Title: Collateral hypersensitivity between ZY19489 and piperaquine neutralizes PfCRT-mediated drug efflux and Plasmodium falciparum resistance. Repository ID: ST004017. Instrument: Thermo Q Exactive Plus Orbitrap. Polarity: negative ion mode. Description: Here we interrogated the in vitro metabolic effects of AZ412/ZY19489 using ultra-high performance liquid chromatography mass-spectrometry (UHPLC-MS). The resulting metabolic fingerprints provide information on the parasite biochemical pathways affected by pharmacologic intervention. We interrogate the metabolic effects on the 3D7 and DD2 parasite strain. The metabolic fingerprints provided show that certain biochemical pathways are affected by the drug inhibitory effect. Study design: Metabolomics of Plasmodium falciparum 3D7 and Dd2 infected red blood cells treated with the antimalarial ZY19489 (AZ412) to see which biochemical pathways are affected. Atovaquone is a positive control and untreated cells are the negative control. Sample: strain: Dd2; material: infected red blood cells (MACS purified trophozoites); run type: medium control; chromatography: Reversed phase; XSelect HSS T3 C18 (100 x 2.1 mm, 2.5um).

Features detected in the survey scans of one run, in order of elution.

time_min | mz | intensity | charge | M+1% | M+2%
13.83 | 254.104 | 7.7e4 | - | - | -
13.83 | 219.085 | 7.6e4 | - | - | -
13.83 | 304.107 | 7.0e4 | - | - | -
13.85 | 230.176 | 3.1e5 | 1 | 14 | -
13.85 | 209.031 | 1.5e5 | - | - | -
13.86 | 207.015 | 1.1e5 | - | - | -
13.87 | 189.077 | 1.2e5 | - | - | -
13.88 | 161.082 | 6.0e5 | 1 | 9 | -
13.88 | 130.051 | 2.5e5 | 1 | 7 | -
13.89 | 207.015 | 1.2e5 | - | - | -
13.90 | 145.051 | 6.7e5 | 1 | 6 | -
13.90 | 179.020 | 2.4e5 | - | - | -
13.90 | 174.085 | 7.8e4 | - | - | -
13.90 | 222.114 | 6.7e4 | - | - | -
13.91 | 164.036 | 5.7e5 | - | - | -
13.91 | 169.992 | 7.7e4 | - | - | -
13.94 | 158.082 | 1.3e5 | - | - | -
13.94 | 262.038 | 1.2e5 | - | - | -
13.95 | 175.061 | 8.0e4 | - | - | -
13.95 | 219.124 | 7.2e4 | - | - | -
13.95 | 261.042 | 7.1e4 | - | - | -
13.96 | 232.156 | 4.1e5 | - | - | -
13.96 | 386.034 | 2.1e5 | 1 | 10 | 8
13.98 | 218.031 | 1.5e5 | - | - | -
13.98 | 242.176 | 9.7e4 | - | - | -
13.98 | 263.035 | 7.2e4 | - | - | -
13.99 | 149.009 | 3.4e5 | 1 | 5 | -
13.99 | 286.166 | 1.2e5 | - | - | -
13.99 | 219.028 | 1.2e5 | - | - | -
13.99 | 217.035 | 7.5e4 | - | - | -
14.04 | 196.939 | 6.0e5 | - | - | -
14.04 | 256.960 | 1.4e5 | - | - | -
14.04 | 199.007 | 6.8e4 | - | - | -
14.04 | 372.903 | 5.3e5 | - | - | -
14.04 | 147.030 | 3.8e5 | - | - | -
14.04 | 441.048 | 2.5e5 | 1 | 15 | -
14.04 | 186.077 | 1.0e5 | - | - | -
14.06 | 174.973 | 3.3e5 | - | - | -
14.06 | 117.019 | 8.6e4 | - | - | -
14.06 | 246.956 | 7.7e4 | - | - | -
14.07 | 174.952 | 5.2e5 | - | - | -
14.07 | 548.867 | 4.7e5 | - | - | -
14.07 | 179.013 | 3.9e5 | 1 | 5 | -
14.07 | 174.940 | 3.1e5 | - | - | -
14.07 | 223.003 | 2.6e5 | - | - | -
14.07 | 174.962 | 2.5e5 | 1 | 9 | -
14.07 | 177.040 | 1.8e5 | - | - | -
14.07 | 115.051 | 1.6e5 | - | - | -
14.07 | 173.036 | 1.5e5 | - | - | -
14.07 | 238.998 | 1.1e5 | - | - | -
14.07 | 244.046 | 6.9e4 | - | - | -
14.08 | 179.997 | 6.1e5 | - | - | -
14.08 | 199.957 | 3.3e5 | - | - | -
14.08 | 270.171 | 2.6e5 | 1 | 17 | -
14.08 | 116.035 | 2.5e5 | - | - | -
14.08 | 724.832 | 2.2e5 | - | - | -
14.08 | 350.930 | 1.9e5 | - | - | -
14.08 | 210.041 | 1.8e5 | - | - | -
14.08 | 202.949 | 1.5e5 | - | - | -
14.08 | 186.041 | 1.4e5 | - | - | -
14.08 | 213.008 | 1.4e5 | - | - | -
14.08 | 268.132 | 1.4e5 | - | - | -
14.08 | 209.013 | 1.2e5 | - | - | -
14.08 | 191.056 | 1.2e5 | - | - | -
14.08 | 625.859 | 1.1e5 | - | - | -
14.08 | 889.805 | 1.0e5 | - | - | -
14.08 | 526.863 | 1.0e5 | - | - | -
14.08 | 180.981 | 9.6e4 | - | - | -
14.08 | 350.936 | 9.6e4 | - | - | -
14.08 | 130.944 | 7.6e4 | - | - | -
14.08 | 174.965 | 7.6e4 | - | - | -
14.08 | 174.987 | 7.4e4 | - | - | -
14.08 | 156.943 | 7.3e4 | - | - | -
14.08 | 182.082 | 6.9e4 | - | - | -
14.08 | 740.797 | 6.8e4 | - | - | -
14.09 | 176.056 | 5.1e5 | 1 | 7 | -
14.09 | 220.046 | 3.0e5 | - | - | -
14.09 | 254.104 | 2.6e5 | - | - | -
14.09 | 174.932 | 2.4e5 | - | - | -
14.09 | 185.082 | 2.1e5 | - | - | -
14.09 | 274.882 | 1.8e5 | - | - | -
14.09 | 174.924 | 1.4e5 | - | - | -
14.09 | 168.981 | 1.4e5 | - | - | -
14.09 | 189.041 | 1.3e5 | - | - | -
14.09 | 213.973 | 1.1e5 | - | - | -
14.09 | 448.898 | 8.1e4 | - | - | -
14.10 | 174.627 | 9.3e4 | - | - | -
14.11 | 534.871 | 5.4e5 | - | - | -
14.11 | 214.969 | 4.0e5 | - | - | -
14.11 | 713.841 | 1.5e5 | - | - | -
14.11 | 140.967 | 1.4e5 | - | - | -
14.11 | 966.796 | 1.4e5 | - | - | -
14.11 | 801.823 | 1.1e5 | - | - | -
14.11 | 542.857 | 7.6e4 | - | - | -
14.12 | 790.832 | 5.3e5 | 1 | 13 | -
14.12 | 726.808 | 5.1e5 | 1 | 6 | -
14.12 | 127.575 | 3.8e5 | - | - | -
14.12 | 357.910 | 3.8e5 | - | - | -
14.12 | 614.868 | 3.2e5 | - | - | -
14.12 | 626.847 | 2.5e5 | - | - | -
14.12 | 579.797 | 2.3e5 | - | - | -
14.12 | 827.377 | 2.3e5 | 1 | 15 | -
14.12 | 915.359 | 2.3e5 | 1 | 15 | -
14.12 | 152.986 | 2.2e5 | - | - | -
14.12 | 710.836 | 2.1e5 | - | - | -
14.12 | 739.394 | 1.8e5 | - | - | -
14.12 | 714.829 | 1.4e5 | - | - | -
14.12 | 533.874 | 1.2e5 | - | - | -
14.12 | 202.036 | 1.1e5 | - | - | -
14.12 | 791.333 | 1.0e5 | 2 | 68 | -
14.12 | 703.352 | 8.6e4 | - | - | -
14.12 | 564.832 | 8.3e4 | - | - | -
14.12 | 651.412 | 8.0e4 | - | - | -
14.12 | 553.341 | 8.0e4 | - | - | -
14.12 | 951.903 | 7.8e4 | - | - | -
14.12 | 384.904 | 7.0e4 | - | - | -
14.13 | 902.772 | 1.2e5 | - | - | -
14.13 | 450.882 | 1.1e5 | - | - | -
14.13 | 388.868 | 1.0e5 | - | - | -
14.14 | 538.864 | 2.2e5 | - | - | -
14.14 | 755.761 | 1.1e5 | - | - | -
14.14 | 802.811 | 8.0e4 | - | - | -
14.15 | 264.952 | 2.3e5 | - | - | -
14.15 | 136.040 | 1.3e5 | - | - | -
14.15 | 174.945 | 8.7e4 | - | - | -
14.15 | 174.928 | 8.2e4 | - | - | -
14.16 | 662.931 | 1.1e5 | - | - | -
14.16 | 156.942 | 9.6e4 | - | - | -
14.16 | 272.938 | 6.7e4 | - | - | -
14.17 | 486.966 | 6.2e5 | 1 | 9 | 8
14.18 | 189.077 | 4.7e5 | 1 | 8 | -
14.18 | 288.910 | 1.3e5 | - | - | -
14.18 | 132.995 | 1.3e5 | - | - | -
14.19 | 174.961 | 3.1e5 | - | - | -
14.19 | 174.985 | 8.2e4 | - | - | -
14.19 | 272.933 | 6.8e4 | - | - | -
14.20 | 403.833 | 4.8e5 | - | - | -
14.20 | 198.077 | 1.5e5 | - | - | -
14.20 | 134.991 | 7.9e4 | - | - | -
14.21 | 196.939 | 5.4e5 | - | - | -
14.22 | 174.939 | 2.1e5 | - | - | -
14.22 | 136.077 | 2.0e5 | 1 | 10 | -
14.22 | 247.073 | 1.9e5 | 1 | 12 | -
14.23 | 159.066 | 3.0e5 | 1 | 9 | -
14.23 | 131.071 | 2.6e5 | 1 | 7 | -
14.23 | 187.061 | 1.3e5 | - | - | -
14.23 | 284.223 | 1.0e5 | - | - | -
14.23 | 275.067 | 9.0e4 | - | - | -
14.23 | 166.015 | 8.2e4 | - | - | -
14.23 | 191.020 | 7.6e4 | - | - | -
14.23 | 270.135 | 7.0e4 | - | - | -
14.24 | 624.853 | 4.0e5 | - | - | -
14.24 | 470.870 | 1.1e5 | - | - | -
14.27 | 546.856 | 3.2e5 | - | - | -
14.27 | 202.998 | 2.8e5 | - | - | -
14.27 | 202.002 | 1.9e5 | - | - | -
14.27 | 676.009 | 1.6e5 | - | - | -
14.27 | 177.002 | 9.4e4 | - | - | -
14.27 | 501.800 | 9.2e4 | - | - | -
14.27 | 773.976 | 8.6e4 | - | - | -
14.27 | 188.093 | 7.6e4 | - | - | -
14.28 | 299.044 | 1.6e5 | - | - | -
14.28 | 217.014 | 9.5e4 | - | - | -
14.28 | 172.062 | 8.3e4 | - | - | -
14.29 | 139.971 | 2.5e5 | - | - | -
14.29 | 201.981 | 1.2e5 | - | - | -
14.29 | 273.924 | 1.2e5 | - | - | -
14.29 | 198.919 | 1.1e5 | - | - | -
14.29 | 157.992 | 7.3e4 | - | - | -
14.30 | 598.011 | 6.1e5 | 1 | 9 | -
14.30 | 176.917 | 6.1e5 | - | - | -
14.30 | 216.909 | 4.1e5 | - | - | -
14.30 | 274.928 | 3.2e5 | - | - | -
14.30 | 142.963 | 2.0e5 | - | - | -
14.30 | 463.952 | 2.0e5 | - | - | -
14.30 | 541.949 | 1.5e5 | - | - | -
14.30 | 769.069 | 1.3e5 | - | - | -
14.30 | 314.877 | 1.2e5 | - | - | -
14.30 | 272.916 | 1.1e5 | - | - | -
14.30 | 825.131 | 1.0e5 | 1 | 28 | -
14.30 | 198.927 | 7.8e4 | - | - | -
14.30 | 154.983 | 7.3e4 | - | - | -
14.31 | 468.859 | 2.7e5 | - | - | -
14.31 | 294.891 | 9.6e4 | - | - | -
14.32 | 847.066 | 6.7e4 | - | - | -
14.33 | 272.932 | 7.7e4 | - | - | -
14.33 | 600.007 | 7.5e4 | - | - | -
14.34 | 274.920 | 6.5e5 | - | - | -
14.34 | 184.974 | 2.5e5 | - | - | -
14.34 | 183.978 | 1.2e5 | - | - | -
14.34 | 196.885 | 8.1e4 | - | - | -
14.35 | 194.933 | 1.9e5 | - | - | -
14.35 | 392.874 | 1.6e5 | - | - | -
14.35 | 178.963 | 8.2e4 | - | - | -
14.36 | 177.040 | 1.8e5 | - | - | -
14.37 | 128.035 | 2.6e5 | - | - | -
14.37 | 131.994 | 1.7e5 | - | - | -
14.37 | 174.973 | 9.8e4 | - | - | -
14.38 | 204.994 | 2.3e5 | - | - | -
14.38 | 284.114 | 9.4e4 | - | - | -
14.38 | 568.838 | 6.9e4 | - | - | -
14.39 | 172.041 | 6.0e5 | - | - | -
14.39 | 203.998 | 1.7e5 | - | - | -
14.40 | 294.906 | 2.4e5 | - | - | -
14.40 | 219.992 | 1.5e5 | - | - | -
14.40 | 202.109 | 7.7e4 | - | - | -
14.41 | 199.061 | 2.2e5 | - | - | -
14.41 | 470.871 | 1.2e5 | - | - | -
14.41 | 166.966 | 1.1e5 | - | - | -
14.41 | 194.997 | 8.1e4 | - | - | -
14.43 | 173.044 | 1.6e5 | - | - | -
14.43 | 174.941 | 8.5e4 | - | - | -
14.43 | 538.100 | 8.0e4 | - | - | -
14.44 | 189.982 | 4.5e5 | 1 | 5 | -
14.44 | 440.133 | 4.2e5 | 1 | 17 | -
14.44 | 174.940 | 1.2e5 | - | - | -
14.44 | 702.850 | 1.0e5 | - | - | -
14.44 | 287.949 | 9.9e4 | - | - | -
14.45 | 145.992 | 2.3e5 | - | - | -
14.45 | 219.563 | 9.4e4 | - | - | -
14.45 | 616.098 | 7.6e4 | - | - | -
14.46 | 205.072 | 1.6e5 | - | - | -
14.47 | 158.119 | 1.9e5 | - | - | -
14.47 | 112.041 | 1.6e5 | - | - | -
14.47 | 235.073 | 1.4e5 | - | - | -
14.47 | 213.113 | 7.1e4 | - | - | -
14.48 | 200.953 | 3.0e5 | - | - | -
14.48 | 191.056 | 7.9e4 | - | - | -
14.48 | 137.061 | 7.7e4 | - | - | -
14.49 | 170.943 | 4.0e5 | - | - | -
14.49 | 372.903 | 3.3e5 | - | - | -
14.49 | 548.867 | 1.4e5 | - | - | -
14.50 | 203.056 | 2.7e5 | - | - | -
14.50 | 153.056 | 1.7e5 | - | - | -
14.50 | 246.135 | 8.5e4 | - | - | -
14.50 | 534.871 | 7.0e4 | - | - | -
14.51 | 358.907 | 2.0e5 | - | - | -
14.51 | 248.998 | 1.7e5 | - | - | -
14.51 | 165.019 | 1.6e5 | - | - | -
14.51 | 174.973 | 1.3e5 | - | - | -
14.51 | 256.960 | 1.1e5 | - | - | -
14.51 | 240.124 | 8.7e4 | - | - | -
14.51 | 190.036 | 7.3e4 | - | - | -
14.51 | 155.085 | 7.2e4 | - | - | -
14.52 | 200.987 | 4.3e5 | 1 | 8 | -
14.52 | 200.129 | 2.2e5 | - | - | -
14.52 | 260.151 | 1.6e5 | 1 | 15 | -
14.52 | 268.192 | 1.3e5 | 1 | 17 | -
14.52 | 156.067 | 1.0e5 | - | - | -
14.53 | 211.970 | 2.1e5 | - | - | -
14.54 | 189.077 | 5.6e5 | 1 | 9 | -
14.54 | 196.939 | 5.4e5 | - | - | -
14.54 | 162.056 | 3.2e5 | - | - | -
14.54 | 158.010 | 2.9e5 | - | - | -
14.54 | 190.051 | 1.8e5 | - | - | -
14.54 | 112.004 | 1.4e5 | - | - | -
14.54 | 183.989 | 1.2e5 | - | - | -
14.55 | 171.067 | 6.3e5 | 1 | 9 | -
14.55 | 127.077 | 8.0e4 | - | - | -
14.56 | 153.016 | 3.1e5 | - | - | -
14.56 | 185.082 | 2.4e5 | - | - | -
14.56 | 152.019 | 2.3e5 | - | - | -
14.56 | 174.086 | 1.9e5 | - | - | -
14.56 | 188.035 | 1.9e5 | 1 | 11 | -
14.57 | 211.098 | 3.6e5 | 1 | 12 | -
14.57 | 168.982 | 7.1e4 | - | - | -
14.57 | 224.057 | 6.9e4 | - | - | -
14.58 | 161.082 | 4.6e5 | 1 | 8 | -
14.58 | 194.031 | 9.1e4 | - | - | -
14.58 | 199.098 | 8.2e4 | - | - | -
14.59 | 281.122 | 7.8e4 | - | - | -
14.61 | 220.027 | 8.8e4 | - | - | -
14.61 | 185.046 | 6.8e4 | - | - | -
14.65 | 218.031 | 1.4e5 | - | - | -
14.65 | 154.948 | 1.3e5 | - | - | -
14.65 | 219.028 | 1.0e5 | - | - | -
14.65 | 196.026 | 9.7e4 | - | - | -
14.65 | 195.027 | 8.8e4 | - | - | -
14.65 | 221.023 | 8.0e4 | - | - | -
14.65 | 262.038 | 7.3e4 | - | - | -
14.65 | 174.940 | 7.2e4 | - | - | -
14.65 | 183.066 | 6.9e4 | - | - | -
14.66 | 115.077 | 1.9e5 | - | - | -
14.66 | 189.094 | 1.9e5 | - | - | -
14.66 | 191.980 | 1.8e5 | - | - | -
14.66 | 186.041 | 1.2e5 | - | - | -
14.66 | 191.090 | 8.9e4 | - | - | -
14.66 | 251.112 | 7.5e4 | - | - | -
14.68 | 286.239 | 5.2e5 | 1 | 16 | -
14.68 | 175.061 | 1.2e5 | - | - | -
14.68 | 391.310 | 1.1e5 | 1 | 23 | 29
14.68 | 244.119 | 7.4e4 | - | - | -
14.69 | 169.048 | 7.4e4 | - | - | -
14.72 | 174.961 | 7.8e4 | - | - | -
14.72 | 174.973 | 7.6e4 | - | - | -
14.73 | 144.045 | 3.6e5 | - | - | -
14.73 | 415.355 | 3.5e5 | 1 | 23 | -
14.73 | 199.061 | 2.7e5 | 1 | 10 | -
14.73 | 287.078 | 1.3e5 | - | - | -
14.73 | 145.051 | 1.2e5 | - | - | -
14.74 | 188.035 | 9.8e4 | - | - | -
14.76 | 114.933 | 2.2e5 | - | - | -
14.76 | 288.902 | 2.0e5 | - | - | -
14.76 | 356.034 | 1.8e5 | - | - | -
14.76 | 296.136 | 1.2e5 | - | - | -
14.76 | 428.092 | 9.0e4 | - | - | -
14.76 | 226.882 | 7.4e4 | - | - | -
14.77 | 364.163 | 2.4e5 | 1 | 16 | -
14.80 | 182.989 | 1.4e5 | - | - | -
14.81 | 196.976 | 2.3e5 | - | - | -
14.81 | 216.067 | 9.8e4 | - | - | -
14.82 | 272.114 | 3.8e5 | 1 | 12 | -
14.82 | 228.124 | 3.4e5 | 1 | 11 | -
14.82 | 309.056 | 2.7e5 | 1 | 13 | -
14.82 | 259.167 | 7.3e4 | - | - | -
14.83 | 158.082 | 4.0e5 | 1 | 8 | -
14.84 | 157.051 | 2.6e5 | 1 | 8 | -
14.84 | 136.041 | 8.6e4 | - | - | -
14.84 | 167.108 | 8.2e4 | - | - | -
14.85 | 211.098 | 6.9e5 | 1 | 12 | -
14.87 | 196.062 | 8.3e4 | - | - | -
14.93 | 172.992 | 2.5e5 | - | - | -
14.93 | 268.132 | 1.3e5 | - | - | -
14.94 | 217.003 | 3.0e5 | - | - | -
14.94 | 163.061 | 2.2e5 | - | - | -
14.94 | 205.072 | 2.1e5 | 1 | 8 | -
14.94 | 219.088 | 1.6e5 | - | - | -
14.94 | 159.056 | 1.1e5 | - | - | -
14.94 | 226.109 | 8.8e4 | - | - | -
14.95 | 355.261 | 2.5e5 | 1 | 21 | -
14.96 | 300.182 | 8.0e4 | - | - | -
14.96 | 218.104 | 7.0e4 | - | - | -
14.97 | 249.016 | 7.9e4 | - | - | -
14.97 | 179.015 | 7.5e4 | - | - | -
14.97 | 127.001 | 7.5e4 | - | - | -
15.00 | 208.135 | 5.4e5 | 1 | 12 | -
15.01 | 217.072 | 5.1e5 | 1 | 10 | -
15.01 | 280.132 | 9.3e4 | - | - | -
15.01 | 198.005 | 7.6e4 | - | - | -
15.05 | 270.135 | 1.9e5 | 1 | 13 | -
15.05 | 302.161 | 1.2e5 | 1 | 17 | -
15.06 | 197.023 | 1.7e5 | - | - | -
15.06 | 244.156 | 1.6e5 | - | - | -
15.06 | 304.177 | 1.1e5 | - | - | -
15.06 | 243.172 | 9.2e4 | - | - | -
15.06 | 210.077 | 8.8e4 | - | - | -
15.06 | 196.098 | 8.8e4 | - | - | -
15.06 | 178.018 | 6.9e4 | - | - | -
15.07 | 151.020 | 1.8e5 | - | - | -
15.07 | 219.031 | 1.0e5 | - | - | -
15.07 | 179.015 | 9.1e4 | - | - | -
15.07 | 133.009 | 7.7e4 | - | - | -
15.08 | 219.028 | 1.9e5 | - | - | -
15.10 | 218.031 | 2.4e5 | - | - | -
15.10 | 262.038 | 2.0e5 | - | - | -
15.11 | 220.027 | 2.0e5 | - | - | -
15.11 | 195.027 | 1.8e5 | - | - | -
15.11 | 221.023 | 1.7e5 | - | - | -
15.11 | 194.031 | 1.7e5 | - | - | -
15.11 | 196.026 | 1.7e5 | - | - | -
15.11 | 217.035 | 1.4e5 | - | - | -
15.11 | 263.035 | 1.3e5 | - | - | -
15.11 | 261.042 | 1.3e5 | - | - | -
15.13 | 169.087 | 5.2e5 | 1 | 9 | -
15.13 | 238.038 | 1.2e5 | - | - | -
15.13 | 239.034 | 9.2e4 | - | - | -
15.14 | 289.166 | 3.4e5 | 1 | 18 | -
15.14 | 150.024 | 1.4e5 | - | - | -
15.14 | 184.098 | 1.2e5 | - | - | -
15.14 | 214.969 | 1.1e5 | - | - | -
15.14 | 213.077 | 9.0e4 | - | - | -
15.14 | 275.150 | 8.9e4 | - | - | -
15.14 | 131.014 | 8.9e4 | - | - | -
15.16 | 226.000 | 1.1e5 | - | - | -
15.16 | 182.010 | 9.8e4 | - | - | -
15.16 | 202.109 | 8.1e4 | - | - | -
15.17 | 164.035 | 3.1e5 | - | - | -
15.17 | 284.114 | 2.3e5 | - | - | -
15.18 | 286.239 | 5.5e5 | 1 | 17 | -
15.19 | 129.056 | 3.2e5 | 1 | 9 | -
15.19 | 204.015 | 8.2e4 | - | - | -
15.19 | 138.020 | 6.9e4 | - | - | -
15.20 | 187.061 | 1.6e5 | - | - | -
15.20 | 222.023 | 1.0e5 | - | - | -
15.20 | 245.120 | 7.5e4 | - | - | -
15.20 | 183.103 | 7.4e4 | - | - | -
15.21 | 272.117 | 4.2e5 | 1 | 8 | 24
15.21 | 358.224 | 1.3e5 | - | - | -
15.21 | 271.121 | 1.1e5 | - | - | -
15.21 | 316.124 | 1.1e5 | - | - | -
15.21 | 293.119 | 8.9e4 | - | - | -
15.21 | 185.099 | 8.7e4 | - | - | -
15.21 | 217.125 | 7.3e4 | - | - | -
15.21 | 317.197 | 6.8e4 | - | - | -
15.22 | 273.113 | 6.1e5 | 1 | 9 | 24
15.22 | 265.127 | 5.4e5 | 1 | 12 | -
15.22 | 319.213 | 5.0e5 | 1 | 19 | -
15.22 | 247.117 | 4.2e5 | - | - | -
15.22 | 202.113 | 3.4e5 | 1 | 9 | 44
15.22 | 241.106 | 3.3e5 | 1 | 10 | 10
